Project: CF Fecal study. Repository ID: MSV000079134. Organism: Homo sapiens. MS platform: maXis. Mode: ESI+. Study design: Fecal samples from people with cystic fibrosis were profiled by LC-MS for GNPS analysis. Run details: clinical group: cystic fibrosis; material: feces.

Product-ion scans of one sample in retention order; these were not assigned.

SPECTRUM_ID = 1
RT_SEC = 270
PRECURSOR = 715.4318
mass/charge,height
102.0670,24
111.0713,5
113.0583,8
117.0911,8
124.0803,30
133.0859,100
134.0892,8
144.0768,13
146.0936,24
155.0989,21
161.1169,5
166.0908,11
168.1066,9
175.0957,6
177.1123,81
178.1139,7
188.1048,9
199.1249,17
210.1167,8
221.1374,47
232.1294,5
243.1514,22
265.1653,26
274.1773,5
287.1782,10
295.6916,6
309.1888,12
317.7017,6
353.2172,6
397.2450,6
441.2709,6
573.3453,5
701.3851,5
708.1078,6
713.7809,10
715.4296,14

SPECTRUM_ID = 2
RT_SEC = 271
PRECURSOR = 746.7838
mass/charge,height
102.0669,23
113.0589,9
117.0904,12
124.0806,24
131.0702,8
133.0863,100
144.0766,25
146.0933,16
155.0981,17
166.0886,20
168.1055,10
175.0973,7
177.1118,76
178.1160,6
188.1008,12
190.1179,9
199.1257,13
210.1159,8
221.1374,37
232.1285,7
243.1527,13
265.1638,31
276.1535,6
287.1736,8
298.1708,7
309.1914,8
314.8631,6
353.2188,9
441.2691,6
743.1314,6
743.4659,9
743.7999,7
744.4564,6
744.7823,26
745.1169,20
746.7773,32

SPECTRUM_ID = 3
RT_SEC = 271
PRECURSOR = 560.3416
mass/charge,height
102.0672,25
117.0911,4
124.0806,30
131.0700,4
133.0862,78
144.0772,8
146.0932,23
155.0990,40
166.0894,10
168.1068,20
175.0968,9
177.1126,100
178.1157,5
188.1026,11
190.1193,10
199.1252,34
210.1176,8
212.1340,3
219.1219,5
221.1385,55
232.1301,7
235.8135,3
243.1517,28
254.1390,6
265.1650,23
276.1537,5
279.8380,5
287.1748,5
300.1911,5
301.8459,4
309.1919,10
353.2178,5
371.2272,6
397.2423,4
415.2544,5
459.2803,4

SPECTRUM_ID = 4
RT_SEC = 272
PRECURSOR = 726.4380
mass/charge,height
102.0672,28
117.0901,7
124.0808,20
131.0683,8
133.0860,100
144.0759,12
146.0930,23
155.0981,17
159.1025,10
168.1080,12
175.0959,9
177.1128,64
178.1166,10
188.1052,9
190.1192,7
199.1251,35
204.0847,10
210.1173,6
212.1304,7
219.1226,6
221.1390,52
243.1528,43
265.1658,44
266.1646,7
279.8419,6
287.1767,8
309.1892,19
310.1945,8
331.1968,7
353.2198,11
397.2429,9
414.2990,8
432.3072,9
485.2935,8
723.4315,7
724.4183,8

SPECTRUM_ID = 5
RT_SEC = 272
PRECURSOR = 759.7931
mass/charge,height
102.0672,25
117.0911,8
124.0802,24
131.0693,8
133.0860,100
134.0904,4
144.0764,22
146.0938,13
155.0987,15
166.0905,16
168.1085,4
175.0953,10
177.1120,57
178.1148,5
188.1030,10
190.1188,4
199.1256,13
210.1171,7
219.1209,5
221.1377,24
243.1515,14
254.1395,4
265.1638,18
276.1548,4
287.1747,7
295.6875,6
309.1905,7
353.2182,6
397.2420,7
752.1332,5
755.7894,4
756.1134,4
756.4507,5
757.8085,11
758.1422,8
759.7927,26

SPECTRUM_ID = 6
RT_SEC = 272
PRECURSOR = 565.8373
mass/charge,height
102.0674,25
117.0912,3
124.0803,29
131.0698,5
133.0864,88
134.0903,5
144.0772,5
146.0936,24
155.0991,29
166.0881,4
168.1070,15
175.0968,9
177.1124,100
178.1159,5
188.1030,5
190.1200,7
199.1257,43
210.1162,4
212.1327,7
219.1218,5
221.1381,65
243.1518,26
254.1413,4
256.1638,4
265.1650,23
279.8386,4
283.1732,5
287.1766,5
309.1894,8
327.1996,4
353.2156,7
371.2296,6
397.2422,5
415.2539,4
459.2798,5
547.3299,4

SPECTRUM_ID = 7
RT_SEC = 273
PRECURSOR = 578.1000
mass/charge,height
102.0676,27
111.0721,4
117.0911,5
124.0808,34
131.0697,6
133.0864,94
134.0885,5
146.0938,27
155.0991,38
161.1180,4
168.1072,17
175.0965,8
177.1126,100
178.1163,6
188.1038,4
190.1195,10
199.1255,40
210.1151,5
212.1326,7
219.1224,6
221.1389,79
222.1415,4
232.1263,3
243.1520,26
254.1436,3
265.1650,27
279.8388,4
287.1754,5
309.1903,10
353.2162,7
371.2277,4
397.2413,4
415.2531,4
441.2683,4
459.2814,3
503.3057,5

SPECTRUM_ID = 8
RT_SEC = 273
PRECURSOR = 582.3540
mass/charge,height
102.0674,26
113.0595,5
117.0904,7
124.0801,25
131.0692,5
133.0860,100
134.0888,9
144.0767,7
146.0940,21
155.0992,30
166.0904,12
168.1060,17
175.0957,8
177.1122,93
178.1163,6
188.1025,13
190.1199,9
199.1255,33
210.1164,8
212.1337,4
219.1234,6
221.1387,46
222.1423,4
232.1290,10
243.1509,29
254.1418,9
265.1642,28
266.1673,4
276.1561,6
279.8416,4
287.1752,8
309.1911,11
353.2158,8
397.2406,6
415.2550,4
441.2698,4

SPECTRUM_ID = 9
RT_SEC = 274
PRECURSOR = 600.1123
mass/charge,height
102.0674,26
111.0726,4
117.0905,3
124.0803,27
131.0695,4
133.0861,79
134.0885,5
144.0762,4
146.0937,23
155.0985,38
166.0885,4
168.1066,17
175.0968,7
177.1123,100
178.1141,7
190.1201,10
199.1242,42
210.1145,3
212.1337,3
219.1224,4
221.1383,48
222.1429,6
232.1286,3
243.1505,36
263.1467,4
265.1640,19
266.1682,4
279.8387,4
280.1746,3
287.1765,5
309.1904,9
327.1978,3
353.2157,5
397.2440,3
415.2536,5
547.3333,4

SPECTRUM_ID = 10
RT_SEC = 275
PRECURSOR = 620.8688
mass/charge,height
102.0674,35
113.0597,4
117.0906,6
124.0803,33
131.0692,6
133.0860,100
134.0888,7
144.0770,4
146.0931,21
155.0986,32
168.1063,15
175.0972,6
177.1125,94
178.1148,7
190.1196,12
199.1251,38
210.1142,4
212.1325,6
221.1384,65
222.1417,5
234.1454,4
243.1514,31
254.1418,4
265.1646,31
279.8390,6
287.1776,8
309.1903,18
353.2168,9
371.2265,5
397.2425,5
415.2529,5
441.2673,4
459.2789,4
503.3041,4
540.0049,4
591.3568,4

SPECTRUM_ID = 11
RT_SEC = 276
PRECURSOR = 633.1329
mass/charge,height
102.0669,36
117.0908,8
124.0803,30
131.0702,4
133.0860,96
134.0886,5
144.0765,4
146.0936,24
155.0986,30
166.0903,4
168.1063,18
175.0948,8
177.1123,100
178.1155,7
190.1190,13
199.1255,41
210.1164,3
212.1337,6
219.1227,5
221.1385,65
222.1408,5
234.1462,4
235.8128,5
243.1516,33
265.1646,29
279.8410,3
283.1746,4
287.1777,7
309.1908,19
353.2163,7
397.2429,6
415.2518,5
485.2925,4
503.3031,4
529.3201,3
591.3600,4

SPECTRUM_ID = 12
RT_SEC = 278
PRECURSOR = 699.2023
mass/charge,height
102.0713,42
111.0763,4
117.0959,6
124.0855,33
131.0759,10
133.0917,100
134.0941,11
146.0992,25
155.1052,28
168.1140,12
175.1031,12
177.1196,88
178.1228,6
190.1281,15
199.1334,36
212.1421,7
219.1318,4
221.1476,72
222.1503,5
234.1558,5
243.1620,40
265.1755,45
266.1760,5
279.8523,5
287.1875,16
287.6923,6
294.8612,4
309.2032,28
353.2300,11
397.2574,7
441.2871,4
485.3118,5
529.3434,6
573.3680,5
591.3829,4
635.4113,4

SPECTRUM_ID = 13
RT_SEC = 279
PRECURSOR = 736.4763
mass/charge,height
102.0711,26
111.0775,5
117.0954,5
124.0853,29
131.0751,8
133.0916,100
134.0957,7
144.0826,7
146.0999,20
155.1047,17
159.1084,4
161.1230,4
166.0962,6
168.1133,11
175.1036,8
177.1195,65
178.1233,7
190.1276,9
199.1335,20
212.1428,6
219.1321,4
221.1480,46
222.1527,5
243.1618,27
254.1532,4
256.1738,5
265.1754,31
287.1890,10
287.6898,5
300.2016,7
309.2037,14
331.2123,4
353.2327,9
397.2596,9
441.2852,7
485.3112,4

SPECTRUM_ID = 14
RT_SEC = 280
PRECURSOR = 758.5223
mass/charge,height
102.0755,33
113.0692,7
117.0997,10
124.0905,33
131.0791,9
133.0968,100
134.0998,5
144.0897,5
146.1052,18
155.1111,20
161.1304,6
166.1029,5
168.1197,9
175.1100,10
177.1262,57
178.1284,7
190.1346,6
199.1414,20
212.1512,8
221.1557,37
222.1599,5
234.1648,7
243.1709,28
265.1866,28
266.1874,4
287.1987,8
287.7018,4
309.2159,13
331.2296,5
353.2450,9
354.2445,4
375.2586,4
397.2767,8
441.3041,5
485.3350,5
573.3922,5

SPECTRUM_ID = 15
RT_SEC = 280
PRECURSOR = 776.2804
mass/charge,height
102.0758,43
113.0689,4
115.0845,4
117.1002,11
124.0903,44
131.0802,6
133.0970,100
134.0999,7
146.1054,24
155.1120,18
159.1144,4
161.1304,5
168.1201,10
175.1107,10
177.1266,70
178.1301,5
190.1345,8
199.1413,18
212.1499,4
219.1400,6
221.1565,44
234.1640,5
243.1711,28
265.1867,34
287.2006,15
309.2149,18
331.2307,5
353.2461,13
375.2600,4
397.2753,8
441.3036,9
485.3336,7
529.3640,6
573.3924,4
617.4211,5
776.2847,6

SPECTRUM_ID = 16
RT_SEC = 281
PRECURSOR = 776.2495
mass/charge,height
102.0709,41
117.0954,11
124.0855,45
131.0764,10
133.0912,100
134.0949,7
146.0994,31
155.1048,22
161.1234,6
168.1121,12
175.1035,11
177.1190,70
178.1234,6
190.1271,7
199.1318,21
212.1417,13
219.1308,8
221.1473,49
222.1513,5
234.1556,7
243.1600,36
256.1702,5
265.1743,36
287.1884,17
287.6924,5
309.2032,17
323.8770,9
331.2165,7
353.2303,14
354.2373,6
397.2574,11
441.2848,10
485.3135,7
529.3396,10
573.3687,5
723.4647,5

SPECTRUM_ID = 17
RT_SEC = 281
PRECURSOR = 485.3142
mass/charge,height
102.0712,32
111.0761,2
115.0803,5
117.0947,3
124.0853,31
131.0754,5
133.0911,91
134.0938,5
139.0554,3
144.0826,3
146.0999,45
155.1050,36
156.1055,3
164.1099,3
168.1129,19
175.1023,4
177.1188,100
178.1216,7
190.1254,10
199.1318,26
212.1415,6
219.1292,3
221.1473,33
222.1452,4
235.8215,2
239.1575,3
243.1626,10
265.1747,9
283.1833,3
287.1860,3
309.2006,5
327.2128,3
353.2302,4
371.2408,8
415.2706,8
459.3004,6

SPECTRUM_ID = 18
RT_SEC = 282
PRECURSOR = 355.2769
mass/charge,height
95.0873,8
105.0733,6
107.0910,12
109.1030,9
119.0894,11
131.0899,11
133.1050,13
135.1189,10
145.1075,9
147.1222,8
149.1384,9
159.1223,9
161.1539,10
163.1165,6
175.1567,8
181.1261,6
185.1397,6
187.1527,9
195.1467,9
201.1736,9
203.0762,8
207.1443,6
214.1773,9
227.1888,8
235.1755,5
245.1597,12
247.1770,6
337.2685,8
343.1728,9
355.2761,100

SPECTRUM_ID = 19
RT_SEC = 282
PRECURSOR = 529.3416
mass/charge,height
102.0714,23
111.0763,3
117.0960,7
124.0853,32
131.0750,3
133.0913,98
134.0933,6
146.0993,37
147.1041,2
155.1049,48
159.1083,3
161.1231,3
164.1104,3
168.1131,28
175.1031,5
177.1193,100
178.1222,8
190.1266,10
199.1333,34
212.1401,3
219.1298,3
221.1469,45
222.1485,3
235.8201,2
243.1600,13
265.1737,12
283.1828,3
287.1876,3
309.2018,6
327.2138,5
353.2303,7
371.2411,3
397.2602,3
415.2682,3
459.2989,5
503.3272,5

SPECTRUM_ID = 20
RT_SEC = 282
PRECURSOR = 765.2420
mass/charge,height
102.0711,33
113.0634,6
115.0794,9
117.0995,6
124.0852,27
133.0908,100
146.1002,33
155.1050,21
161.1233,6
168.1120,16
175.1051,6
177.1187,76
178.1226,9
190.1280,17
199.1342,25
212.1399,12
219.1299,6
221.1469,56
222.1489,6
234.1554,12
243.1611,49
265.1732,32
266.1813,6
287.1864,15
287.6934,9
301.1688,6
309.2007,22
323.8777,8
331.2146,6
353.2310,7
371.2412,7
397.2590,10
406.2563,6
450.7893,5
485.3141,9
513.3203,8

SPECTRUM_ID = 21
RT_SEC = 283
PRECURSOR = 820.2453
mass/charge,height
102.0675,30
113.0593,4
117.0908,8
124.0804,48
131.0699,6
133.0863,100
134.0882,7
146.0932,23
155.0993,18
161.1167,4
168.1067,10
175.0949,9
177.1120,61
178.1158,5
190.1193,9
199.1244,20
221.1378,46
234.1458,4
243.1512,19
265.1645,30
266.1668,5
279.8412,4
287.1775,12
309.1913,15
323.8688,4
331.2004,6
331.7044,4
353.2161,7
397.2430,7
441.2661,7
472.2853,4
485.2946,5
529.3233,5
573.3438,5
617.3707,4
767.4597,4

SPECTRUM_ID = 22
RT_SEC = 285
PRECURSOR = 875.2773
mass/charge,height
102.0673,25
113.0588,7
117.0909,10
124.0803,42
131.0689,7
133.0859,100
134.0885,6
146.0931,25
155.0985,13
159.1020,6
166.0898,6
168.1076,9
175.0949,10
177.1122,42
190.1191,7
199.1254,14
210.1196,4
221.1388,26
234.1487,7
243.1495,16
265.1637,22
287.1771,12
309.1908,14
331.7067,4
353.2177,9
354.2192,4
375.2359,4
397.2424,6
441.2659,8
463.2836,4
485.2928,6
529.3201,7
530.3246,4
573.3473,4
749.4423,4
794.4783,5

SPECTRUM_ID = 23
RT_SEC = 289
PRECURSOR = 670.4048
mass/charge,height
102.0668,34
115.0756,5
117.0902,10
124.0800,34
131.0695,7
133.0859,95
134.0884,7
144.0773,5
146.0930,47
155.0985,29
161.1171,7
168.1053,22
175.0957,11
177.1118,100
178.1147,10
190.1199,16
199.1247,56
212.1326,11
219.1225,5
221.1393,78
222.1377,6
229.8099,5
234.1459,7
243.1507,36
265.1631,36
279.8376,8
287.1754,9
300.1893,5
309.1906,16
351.2012,5
353.2158,15
397.2419,7
415.2511,8
441.2666,8
459.2790,7
635.3760,6

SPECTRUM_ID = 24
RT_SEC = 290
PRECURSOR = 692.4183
mass/charge,height
102.0673,24
111.0708,4
117.0905,9
124.0802,41
131.0699,5
133.0859,94
134.0886,5
144.0761,6
146.0939,32
155.0989,26
161.1168,7
166.0905,5
168.1066,23
175.0965,13
177.1126,100
178.1158,5
188.1036,6
190.1206,19
199.1250,34
210.1148,4
212.1332,8
219.1233,8
221.1388,52
234.1463,7
243.1515,28
265.1642,29
266.1665,5
279.8385,5
287.1766,15
309.1907,18
331.2036,5
353.2165,10
375.2260,4
397.2420,9
485.2931,4
591.3571,6

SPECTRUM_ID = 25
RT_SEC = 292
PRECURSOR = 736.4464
mass/charge,height
102.0676,32
113.0609,4
117.0908,13
124.0806,36
131.0705,9
133.0859,100
134.0901,6
144.0765,10
146.0937,37
155.0983,20
161.1184,8
166.0894,8
168.1067,17
175.0966,10
177.1124,74
178.1151,9
188.1029,7
190.1205,15
199.1248,29
210.1175,4
212.1337,9
221.1388,39
222.1429,6
232.1305,8
234.1459,8
243.1514,26
254.1420,5
265.1642,28
276.1583,5
287.1774,9
298.1688,4
309.1912,20
323.8649,5
331.2025,6
353.2174,11
397.2457,9

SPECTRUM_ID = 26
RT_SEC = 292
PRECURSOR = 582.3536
mass/charge,height
102.0671,41
117.0904,6
124.0803,47
131.0699,5
133.0869,98
134.0896,5
144.0762,5
146.0945,38
155.0988,37
166.0896,6
168.1068,26
175.0974,6
177.1125,100
178.1160,8
188.1025,6
190.1203,19
199.1260,35
200.1298,4
207.7875,4
210.1151,5
212.1320,11
215.1329,5
219.1236,5
221.1383,63
232.1310,6
234.1446,4
243.1518,23
254.1441,4
265.1649,22
287.1766,5
309.1917,14
353.2181,8
371.2256,6
415.2549,8
459.2805,5
503.3029,4

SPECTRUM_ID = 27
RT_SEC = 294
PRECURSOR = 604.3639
mass/charge,height
102.0670,32
111.0722,8
117.0909,7
124.0807,55
131.0697,8
133.0857,87
144.0769,8
146.0934,46
155.0992,26
166.0903,6
168.1062,27
175.0974,7
177.1123,100
178.1148,6
180.1028,5
188.1037,4
190.1197,19
199.1253,28
210.1139,5
212.1329,11
221.1387,49
222.1418,7
232.1295,5
234.1441,5
243.1521,24
265.1641,31
279.8416,6
280.1732,5
287.1779,10
299.1396,5
301.1537,7
309.1904,14
353.2203,4
397.2436,5
415.2524,5
459.2798,4

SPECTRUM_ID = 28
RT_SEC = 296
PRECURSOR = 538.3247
mass/charge,height
102.0674,30
117.0889,12
124.0800,61
131.0697,11
133.0861,70
134.0885,7
144.0775,11
146.0947,41
155.0988,38
159.1036,8
162.1143,7
166.0906,9
168.1062,20
175.0967,13
177.1121,100
178.1142,9
188.1010,11
190.1236,13
199.1269,21
210.1141,7
212.1323,10
219.1227,9
221.1378,43
232.1272,10
243.1509,26
254.1397,9
265.1624,19
309.1895,9
335.2337,7
353.2151,8
353.2481,8
371.2288,6
415.2463,6
459.2771,7
503.3049,8
538.3268,6

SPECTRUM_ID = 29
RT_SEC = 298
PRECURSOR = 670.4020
mass/charge,height
102.0670,35
111.0725,8
117.0905,9
124.0802,39
131.0694,10
133.0860,100
134.0890,8
144.0754,11
146.0936,48
155.0986,18
161.1188,8
166.0874,9
168.1065,34
175.0949,19
177.1118,88
178.1159,10
188.1053,7
190.1216,21
199.1263,33
210.1186,8
212.1342,15
219.1245,7
221.1382,53
222.1435,7
234.1442,9
243.1509,43
245.1391,7
254.1440,10
256.1666,7
265.1649,31
287.1731,12
309.1915,16
329.8695,8
353.2174,8
397.2398,8
591.3542,8

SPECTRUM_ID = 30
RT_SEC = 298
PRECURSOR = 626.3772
mass/charge,height
102.0667,39
111.0732,7
124.0805,38
131.0696,8
133.0859,74
134.0891,6
144.0754,12
146.0936,54
149.0228,7
155.0991,23
159.1000,7
166.0882,13
168.1073,29
175.0950,7
177.1121,100
178.1162,8
188.1050,7
190.1200,20
199.1238,32
200.1222,6
210.1171,10
212.1333,9
219.1200,11
221.1377,41
222.1430,8
234.1462,7
243.1514,25
254.1414,6
256.1609,8
265.1636,19
309.1920,7
320.1801,7
353.2175,13
525.2847,6
623.0305,12
624.2941,10

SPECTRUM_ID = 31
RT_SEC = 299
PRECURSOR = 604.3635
mass/charge,height
102.0666,39
117.0914,9
124.0802,54
131.0703,9
133.0858,82
134.0886,7
144.0765,13
146.0934,55
149.0228,13
155.0988,29
166.0900,9
168.1075,46
175.0943,8
177.1119,100
178.1144,8
188.1044,11
190.1191,21
199.1246,31
210.1172,9
212.1322,17
215.1349,15
219.1256,10
221.1387,51
222.7963,8
234.1491,7
243.1519,17
250.8250,10
254.1415,9
265.1638,25
287.1785,8
299.1381,23
301.1527,7
303.1328,7
309.1911,12
397.2413,7
415.2536,13

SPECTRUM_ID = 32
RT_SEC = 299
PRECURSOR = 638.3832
mass/charge,height
102.0669,44
117.0907,6
124.0797,48
131.0692,10
133.0856,100
134.0886,9
144.0777,17
146.0926,51
149.0236,10
155.0985,38
159.1017,9
164.0419,7
166.0896,11
168.1066,27
175.0958,9
177.1124,74
178.1165,12
188.1034,10
190.1197,21
199.1244,29
210.1163,13
212.1322,13
221.1384,44
222.1429,6
234.1476,7
237.1353,9
243.1523,23
256.1610,7
265.1656,28
276.1540,10
287.1752,7
309.1893,9
320.1877,9
353.2188,6
393.2051,7
459.2834,7

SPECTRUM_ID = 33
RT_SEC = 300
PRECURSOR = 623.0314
mass/charge,height
102.0661,49
111.0722,17
117.0898,11
124.0806,55
133.0852,71
144.0756,20
146.0942,59
155.0989,42
157.0497,22
166.0912,21
168.1048,41
175.0958,12
177.1122,100
188.1005,19
190.1211,19
199.1246,52
212.1337,21
219.1188,14
221.1388,54
232.1283,9
235.8093,12
243.1509,39
254.1417,16
265.1660,34
279.8389,11
287.1405,9
287.1748,9
309.1882,29
393.9640,10
398.2478,9
475.9932,10
477.9885,11
540.0027,49
558.0181,13
573.3550,10
623.0291,89

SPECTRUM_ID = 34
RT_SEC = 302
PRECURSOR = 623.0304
mass/charge,height
102.0674,47
124.0804,45
133.0856,94
135.1042,11
144.0754,11
146.0934,73
149.0822,14
155.0977,41
157.0502,37
166.0894,21
168.1050,44
175.0976,18
177.1125,100
188.1007,13
190.1204,21
199.1254,37
210.1124,15
212.1348,24
219.1214,13
221.1380,57
232.1333,17
243.1509,28
265.1406,11
265.1649,30
266.1692,12
299.1358,10
309.1889,11
393.9698,12
455.9826,14
476.0015,16
477.9887,32
485.2910,11
540.0051,44
541.0073,11
558.0150,15
623.0306,97

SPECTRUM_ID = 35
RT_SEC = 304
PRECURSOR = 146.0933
mass/charge,height
103.9548,75
104.9553,6
105.9536,33
121.9658,100
122.9660,6
123.9632,65
131.9616,69
133.9602,46
134.9591,5

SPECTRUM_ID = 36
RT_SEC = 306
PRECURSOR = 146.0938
mass/charge,height
103.9560,44
105.9532,41
121.9663,77
122.9670,4
123.9649,72
131.9615,100
133.9606,26
134.9612,5

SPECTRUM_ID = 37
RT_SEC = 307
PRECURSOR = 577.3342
mass/charge,height
102.0682,10
113.0595,5
124.0800,13
133.0852,18
135.1144,5
144.0753,6
146.0912,15
155.0987,7
165.0906,5
168.1060,11
175.1041,4
177.1111,39
185.0410,3
190.1170,4
199.0906,4
199.1263,10
203.0515,4
210.1173,4
221.1391,17
223.1296,4
224.1514,5
243.1483,5
261.1475,4
265.1679,4
291.1692,4
299.1432,4
349.1819,5
358.2774,5
415.1522,3
417.1772,5
419.1864,7
437.2014,4
553.1827,4
554.1848,3
575.3157,6
577.3339,100

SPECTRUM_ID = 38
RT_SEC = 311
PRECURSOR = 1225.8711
mass/charge,height
245.1539,2
313.2159,1
319.2409,2
337.2523,7
338.2543,2
355.2666,95
355.8807,3
356.2674,57
357.2688,7
373.2775,100
373.9086,5
374.2790,85
375.2807,12
391.2848,19
392.2876,5
781.5612,3
782.5613,1
799.5720,7
800.5750,4
801.5764,1
817.5845,99
818.5881,83
819.5897,44
820.5910,5

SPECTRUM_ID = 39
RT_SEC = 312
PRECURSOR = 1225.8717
mass/charge,height
337.2527,2
355.2644,77
355.3011,1
356.2667,19
357.2696,3
373.2755,100
373.3186,1
374.2776,28
375.2801,4
391.2854,5
392.2856,2
799.5703,2
817.5842,75
818.5858,40
819.5892,11
820.5892,2

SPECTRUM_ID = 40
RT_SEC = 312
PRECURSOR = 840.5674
mass/charge,height
355.2637,5
356.2663,4
357.2685,2
373.2734,2
374.2768,2
426.3196,1
427.3221,1
428.3263,1
431.2773,100
432.2802,25
433.2802,4
449.2867,3
819.5861,1
840.5682,11
